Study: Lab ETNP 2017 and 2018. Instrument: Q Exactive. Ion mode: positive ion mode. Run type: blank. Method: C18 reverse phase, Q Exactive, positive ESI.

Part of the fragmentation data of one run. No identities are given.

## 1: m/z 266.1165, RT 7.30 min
156.9905	6
175.0016	100
176.9807	3
182.0221	5
193.0123	15
198.0173	14
225.0899	4
243.1007	76
248.1066	9
266.1167	79

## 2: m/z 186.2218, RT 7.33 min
75.0264	13
77.0056	6
79.0212	39
81.0005	8
93.0367	48
95.0160	30
107.0524	10
145.1044	20
163.1150	100
186.2217	26

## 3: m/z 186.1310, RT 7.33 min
75.0264	14
77.0056	6
79.0212	38
81.0005	7
93.0367	46
95.0160	29
107.0524	10
145.1044	19
163.1150	100
181.1256	5

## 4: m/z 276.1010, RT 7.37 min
99.9872	6
168.9910	100
170.9706	9
175.0016	30
184.9859	61
187.0020	8
193.0122	5
253.0851	78
271.0954	6
276.1010	37

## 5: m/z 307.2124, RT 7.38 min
153.0035	9
155.0194	20
171.0143	100
175.0010	2
182.0227	2
221.1029	4
223.1181	10
239.1133	44
266.1164	5
307.2135	29

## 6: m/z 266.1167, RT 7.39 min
156.9916	6
175.0016	100
176.9817	5
182.0226	4
193.0123	16
198.0170	10
225.0903	5
243.1007	74
248.1059	9
266.1168	84

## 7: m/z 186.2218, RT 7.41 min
75.0264	13
77.0056	7
79.0213	37
81.0005	8
93.0368	47
95.0160	30
107.0524	11
145.1044	19
163.1151	100
186.2218	59

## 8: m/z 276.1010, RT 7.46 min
117.9975	6
168.9910	100
170.9705	8
175.0015	32
184.9858	69
187.0015	6
193.0122	5
253.0850	79
271.0962	8
276.1011	43

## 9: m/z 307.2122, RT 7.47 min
153.0036	9
155.0193	19
171.0142	100
182.0228	3
221.1025	6
223.1182	11
239.1133	38
266.1167	5
307.2132	26

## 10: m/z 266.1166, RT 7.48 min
156.9911	5
175.0016	100
176.9806	5
182.0228	4
193.0121	16
198.0175	12
225.0899	2
243.1006	73
248.1069	8
266.1168	78

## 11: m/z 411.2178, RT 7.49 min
210.9984	1
298.0750	1
307.1270	1
366.3843	1
393.2075	11
393.2942	4
411.2181	100

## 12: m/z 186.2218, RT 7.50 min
75.0264	13
77.0056	6
79.0212	37
81.0004	7
93.0367	47
95.0160	29
107.0523	11
145.1044	19
163.1150	100
186.2217	51
